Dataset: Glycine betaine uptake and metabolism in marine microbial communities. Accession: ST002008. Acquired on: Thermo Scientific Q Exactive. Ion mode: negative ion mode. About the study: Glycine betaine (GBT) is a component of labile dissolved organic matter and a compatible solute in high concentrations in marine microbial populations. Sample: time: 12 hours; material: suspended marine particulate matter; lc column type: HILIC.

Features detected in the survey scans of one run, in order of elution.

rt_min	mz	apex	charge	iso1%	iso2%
9.40	329.4833	5.7e4	-	-	-
9.40	123.0076	5.0e4	-	-	-
9.40	208.0613	3.9e4	-	-	-
9.41	195.9757	4.2e5	-	-	-
9.41	142.9720	3.9e5	-	-	-
9.41	60.8697	2.6e5	-	-	-
9.41	61.0046	1.4e5	-	-	-
9.41	112.9845	1.3e5	-	-	-
9.41	303.9798	9.5e4	-	-	-
9.41	108.9187	8.1e4	-	-	-
9.41	61.0080	6.3e4	-	-	-
9.41	462.9900	6.2e4	-	-	-
9.41	199.9698	5.4e4	-	-	-
9.41	169.0976	5.0e4	-	-	-
9.41	464.9864	4.8e4	-	-	-
9.41	91.9655	4.3e4	-	-	-
9.43	87.9715	2.8e5	-	-	-
9.43	125.9453	8.4e4	-	-	-
9.43	250.9764	5.6e4	-	-	-
9.43	106.9216	5.5e4	-	-	-
9.43	138.8592	4.2e4	-	-	-
9.43	460.9933	3.3e4	-	-	-
9.45	193.9787	2.8e5	-	-	-
9.45	89.9685	1.7e5	-	-	-
9.45	123.9483	9.3e4	-	-	-
9.46	140.9749	3.7e5	-	-	-
9.46	112.9981	3.6e5	-	-	-
9.46	74.9390	2.4e5	-	-	-
9.46	179.0344	7.1e4	-	-	-
9.48	134.8640	8.4e5	-	-	-
9.48	164.8388	5.4e5	-	-	-
9.48	162.8415	5.3e5	-	-	-
9.48	121.0509	5.2e5	-	-	-
9.48	90.0086	4.3e5	-	-	-
9.48	136.8621	3.6e5	-	-	-
9.48	122.0349	2.9e5	-	-	-
9.48	108.0192	2.4e5	-	-	-
9.48	93.0082	2.1e5	-	-	-
9.48	78.9176	1.8e5	-	-	-
9.48	160.0622	1.2e5	-	-	-
9.48	161.0458	1.1e5	-	-	-
9.48	176.8584	1.0e5	-	-	-
9.48	179.8596	9.2e4	-	-	-
9.48	149.0452	8.2e4	-	-	-
9.48	69.0082	8.1e4	-	-	-
9.48	140.0456	8.0e4	-	-	-
9.48	165.0774	6.9e4	-	-	-
9.48	104.0243	4.4e4	-	-	-
9.48	128.0090	4.2e4	-	-	-
9.49	126.9025	1.7e5	-	-	-
9.51	187.0971	3.4e5	-	-	-
9.51	133.0510	2.8e5	-	-	-
9.51	118.0400	2.3e5	-	-	-
9.51	65.9973	2.1e5	-	-	-
9.51	144.0559	1.6e5	-	-	-
9.51	116.0244	1.4e5	-	-	-
9.51	202.0730	1.1e5	-	-	-
9.51	173.0462	1.1e5	-	-	-
9.51	210.0783	1.0e5	-	-	-
9.51	172.0622	9.5e4	-	-	-
9.51	89.0133	9.2e4	-	-	-
9.51	200.0936	5.8e4	-	-	-
9.51	225.0894	5.6e4	-	-	-
9.51	146.0351	5.5e4	-	-	-
9.51	111.9258	5.0e4	-	-	-
9.52	244.0827	7.9e5	1	11	-
9.52	184.0068	3.6e5	-	-	-
9.54	128.8996	1.3e5	-	-	-
9.54	318.0614	4.8e4	-	-	-
9.56	144.8688	4.3e5	-	-	-
9.56	148.8629	1.6e5	-	-	-
9.56	61.0268	1.1e5	-	-	-
9.56	138.0663	7.2e4	-	-	-
9.57	146.8658	4.9e5	-	-	-
9.57	108.9364	9.9e4	-	-	-
9.57	107.0371	7.5e4	-	-	-
9.59	207.9786	1.7e5	-	-	-
9.59	92.9588	1.6e5	-	-	-
9.59	150.8858	1.5e5	-	-	-
9.59	188.0925	1.5e5	-	-	-
9.59	268.8012	1.4e5	-	-	-
9.59	209.9758	8.7e4	-	-	-
9.59	137.8909	8.0e4	-	-	-
9.59	262.7843	7.6e4	-	-	-
9.59	215.0224	7.4e4	-	-	-
9.59	172.0067	6.4e4	-	-	-
9.60	208.9343	3.0e5	-	-	-
9.60	96.9209	2.0e5	-	-	-
9.60	162.8417	1.7e5	-	-	-
9.60	229.0484	9.3e4	-	-	-
9.62	61.0166	7.2e5	-	-	-
9.62	159.9047	2.1e5	-	-	-
9.62	228.0416	1.8e5	-	-	-
9.62	117.0183	1.3e5	-	-	-
9.63	169.8333	8.3e5	-	-	-
9.63	167.8360	7.7e5	-	-	-
9.63	60.8696	6.2e5	-	-	-
9.63	172.8295	6.2e5	-	-	-
9.63	168.8356	6.2e5	-	-	-
9.63	171.8307	3.9e5	-	-	-
9.63	174.8279	2.1e5	-	-	-
9.65	60.9791	3.3e5	-	-	-
9.66	100.0393	8.8e4	-	-	-
9.68	215.0118	1.6e5	-	-	-
9.68	92.0495	1.4e5	-	-	-
9.70	114.0550	1.9e5	-	-	-
9.70	121.0990	1.1e5	-	-	-
9.71	60.8696	7.6e5	-	-	-
9.71	167.0125	2.8e5	-	-	-
9.71	61.0065	1.7e5	-	-	-
9.71	157.0116	1.1e5	-	-	-
9.71	146.0238	1.0e5	-	-	-
9.73	228.0416	2.1e5	-	-	-
9.73	348.8700	1.6e5	-	-	-
9.73	132.9833	1.5e5	-	-	-
9.73	239.1404	8.6e4	-	-	-
9.75	256.2364	9.9e4	-	-	-
9.75	88.0392	8.2e4	-	-	-
9.76	68.0130	4.4e5	-	-	-
9.76	175.0618	1.8e5	-	-	-
9.76	125.0346	1.4e5	-	-	-
9.76	222.9146	1.3e5	-	-	-
9.78	107.0240	2.2e5	-	-	-
9.78	346.8723	2.2e5	-	-	-
9.79	167.0203	6.3e5	-	-	-
9.79	123.9010	3.3e5	-	-	-
9.79	122.0349	2.9e5	-	-	-
9.79	114.9352	2.6e5	-	-	-
9.79	186.0780	1.9e5	-	-	-
9.79	124.0507	1.8e5	-	-	-
9.79	80.0105	1.7e5	-	-	-
9.79	102.0549	1.2e5	-	-	-
9.81	115.0754	4.7e5	-	-	-
9.81	60.9782	1.7e5	-	-	-
9.81	188.9391	8.8e4	-	-	-
9.84	87.0440	5.0e5	-	-	-
9.84	291.0669	2.0e5	-	-	-
9.86	194.9053	1.3e5	-	-	-
9.86	101.0345	1.2e5	-	-	-
9.87	61.0174	5.7e5	-	-	-
9.87	289.0698	5.2e5	-	-	-
9.87	275.0625	1.7e5	-	-	-
9.87	146.0715	1.2e5	-	-	-
9.87	89.0232	1.2e5	-	-	-
9.89	315.0554	1.6e5	-	-	-
9.89	117.0182	1.3e5	-	-	-
9.90	145.0510	7.5e5	-	-	-
9.90	148.0507	4.0e5	-	-	-
9.90	163.0617	3.5e5	-	-	-
9.90	136.0506	3.3e5	-	-	-
9.90	85.0283	3.1e5	-	-	-
9.90	150.0664	2.9e5	-	-	-
9.90	92.0494	1.6e5	-	-	-
9.90	147.0667	1.3e5	-	-	-
9.90	125.8989	1.2e5	-	-	-
9.92	91.0290	5.6e5	-	-	-
9.92	92.0242	4.0e5	-	-	-
9.92	111.0553	3.1e5	-	-	-
9.92	316.0888	2.5e5	-	-	-
9.92	114.0185	2.1e5	-	-	-
9.92	61.0275	2.0e5	-	-	-
9.94	60.8696	7.7e5	-	-	-
9.94	275.0752	3.7e5	-	-	-
9.94	84.0079	2.3e5	-	-	-
9.94	256.2363	1.1e5	-	-	-
9.97	203.0922	3.8e5	-	-	-
9.97	60.9785	3.0e5	-	-	-
9.97	199.1699	1.8e5	-	-	-
9.98	101.0233	1.4e5	-	-	-
10.00	143.1068	3.2e5	-	-	-
10.01	71.0127	8.0e5	-	-	-
10.01	103.9978	1.7e5	-	-	-
10.01	210.0591	1.6e5	-	-	-
10.03	255.2332	5.0e5	-	-	-
10.03	61.0060	2.5e5	-	-	-
10.03	157.0052	2.2e5	-	-	-
10.04	61.0358	3.1e5	-	-	-
10.04	61.0052	2.0e5	-	-	-
10.04	222.9147	1.5e5	-	-	-
10.04	61.9990	1.4e5	-	-	-
10.06	145.0511	8.0e5	-	-	-
10.06	65.0133	7.6e5	-	-	-
10.06	92.0242	4.7e5	-	-	-
10.06	130.0401	3.6e5	-	-	-
10.06	162.0665	3.0e5	-	-	-
10.06	186.0779	2.7e5	-	-	-
10.06	99.0188	2.5e5	-	-	-
10.06	110.0348	2.1e5	-	-	-
10.06	107.0240	1.9e5	-	-	-
10.06	414.1635	1.8e5	-	-	-
10.06	72.0079	1.6e5	-	-	-
10.06	293.1761	1.5e5	-	-	-
10.06	100.0029	1.4e5	-	-	-
10.07	214.0800	2.1e5	-	-	-
10.07	194.9054	1.3e5	-	-	-
10.09	167.0569	1.3e5	-	-	-
10.11	134.8937	1.2e5	-	-	-
10.12	96.9763	1.2e5	-	-	-
10.14	166.0536	5.8e5	-	-	-
10.14	120.0557	4.0e5	-	-	-
